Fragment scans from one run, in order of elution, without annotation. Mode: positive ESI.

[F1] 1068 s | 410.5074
134.144/7%; 162.109/32%; 163.110/3%
190.070/82%; 191.087/7%; 231.277/2%
283.165/100%; 284.133/19%; 288.126/2%
289.107/19%; 321.144/3%; 383.229/3%
391.339/3%; 392.299/3%

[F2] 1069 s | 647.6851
235.012/10%; 273.050/5%; 291.101/11%
311.145/3%; 329.150/17%; 347.137/11%
348.048/4%; 367.099/3%; 385.232/28%
386.201/7%; 441.264/100%; 442.258/21%
535.273/4%; 536.160/3%; 591.318/38%
592.363/18%; 626.964/4%; 629.289/3%

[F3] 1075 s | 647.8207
235.000/9%; 273.053/4%; 291.097/8%
311.093/4%; 329.130/19%; 330.115/4%
347.184/18%; 367.078/6%; 385.201/40%
386.114/5%; 403.213/5%; 423.204/5%
441.236/100%; 442.254/25%; 535.250/6%
591.340/42%; 592.398/19%; 600.371/3%

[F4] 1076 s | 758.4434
344.221/24%; 475.378/22%; 573.497/32%
588.218/41%; 664.288/100%; 664.505/27%
665.301/63%; 667.413/30%; 709.529/25%
710.369/67%; 711.416/32%; 714.229/45%
715.428/26%; 717.493/26%; 738.489/96%
739.427/27%; 740.429/25%; 755.632/39%

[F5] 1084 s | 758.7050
430.227/25%; 577.501/15%; 588.127/23%
659.507/27%; 664.307/100%; 665.413/43%
675.614/18%; 696.366/15%; 697.274/18%
710.803/15%; 716.284/24%; 720.469/19%
734.153/22%; 736.459/18%; 736.965/15%
738.573/34%; 739.566/55%; 741.101/17%

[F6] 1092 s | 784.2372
497.382/48%; 682.493/63%; 695.901/48%
700.709/45%; 702.023/100%; 722.931/61%
724.017/50%; 727.889/78%; 736.357/57%
736.819/67%; 737.612/62%; 741.429/46%
751.152/77%; 761.807/51%; 764.157/50%
764.429/49%; 765.443/52%; 765.773/85%

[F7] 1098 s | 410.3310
134.130/9%; 162.118/27%; 190.073/60%
191.058/7%; 283.136/100%; 284.147/22%
287.099/2%; 288.176/3%; 289.075/30%
318.673/2%; 388.724/2%; 393.305/3%

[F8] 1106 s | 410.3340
134.084/8%; 162.087/35%; 163.117/5%
190.072/70%; 191.093/11%; 283.151/100%
284.155/19%; 287.208/3%; 289.057/19%
385.775/2%; 388.746/2%; 391.272/2%

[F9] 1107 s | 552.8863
359.881/20%; 361.905/100%; 362.886/17%
489.658/8%; 490.712/9%; 491.036/14%
491.460/11%; 491.771/9%; 492.014/10%
492.231/10%; 492.909/8%; 493.197/14%
493.463/9%; 494.082/10%; 494.977/11%
522.817/8%; 523.311/17%; 523.674/11%

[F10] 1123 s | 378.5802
240.892/19%; 251.238/20%; 252.180/13%
253.151/11%; 256.969/12%; 269.042/37%
270.095/9%; 270.905/19%; 278.952/88%
279.905/11%; 293.181/12%; 304.837/17%
318.869/15%; 320.845/100%; 321.872/13%
322.266/12%; 332.842/35%; 376.821/10%

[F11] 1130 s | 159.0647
107.994/23%; 112.984/31%; 115.034/100%
135.963/39%; 139.137/17%; 140.020/43%
141.948/69%; 148.944/49%; 149.950/88%

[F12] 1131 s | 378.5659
171.059/7%; 240.844/24%; 251.122/16%
252.126/20%; 253.083/12%; 257.049/12%
258.016/13%; 268.983/31%; 278.922/100%
279.867/11%; 304.918/18%; 318.828/7%
320.845/59%; 322.051/13%; 330.872/8%
332.011/13%; 332.849/35%; 357.038/7%

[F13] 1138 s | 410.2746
134.153/8%; 162.106/33%; 163.079/3%
190.031/66%; 191.096/7%; 283.150/100%
284.172/14%; 287.114/4%; 289.087/20%
290.075/5%; 336.099/4%; 391.284/4%

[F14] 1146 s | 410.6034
134.110/12%; 162.075/31%; 163.111/8%
190.035/67%; 191.046/10%; 217.205/2%
245.248/3%; 283.142/100%; 284.149/22%
285.184/5%; 289.045/24%; 366.242/2%
373.297/3%; 379.293/3%; 383.009/2%
391.288/5%; 393.305/4%; 403.178/2%

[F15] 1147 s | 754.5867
411.866/70%; 653.210/39%; 653.476/78%
655.616/20%; 661.053/48%; 664.588/63%
676.804/39%; 684.210/23%; 689.615/56%
694.682/35%; 701.179/74%; 706.897/62%
709.302/31%; 715.021/40%; 731.771/38%
734.867/22%; 735.585/100%; 737.367/24%

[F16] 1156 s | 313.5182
109.000/32%; 109.149/24%; 123.136/69%
137.052/37%; 178.900/28%; 220.936/23%
227.116/26%; 239.098/100%; 257.129/42%
278.161/45%; 283.913/39%; 292.762/44%
293.303/27%; 294.178/43%; 295.178/25%
302.741/33%; 304.022/41%; 306.680/40%

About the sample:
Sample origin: Fungi
Instrument: amaZon X
Preparation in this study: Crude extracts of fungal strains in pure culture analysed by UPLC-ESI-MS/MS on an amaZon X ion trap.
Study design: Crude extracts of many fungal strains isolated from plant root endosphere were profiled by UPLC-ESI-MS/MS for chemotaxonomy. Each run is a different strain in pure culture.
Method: UPLC-ESI-MS/MS, amaZon X
Material: crude extract of pure fungal culture
Setting: root endosphere isolate
Study: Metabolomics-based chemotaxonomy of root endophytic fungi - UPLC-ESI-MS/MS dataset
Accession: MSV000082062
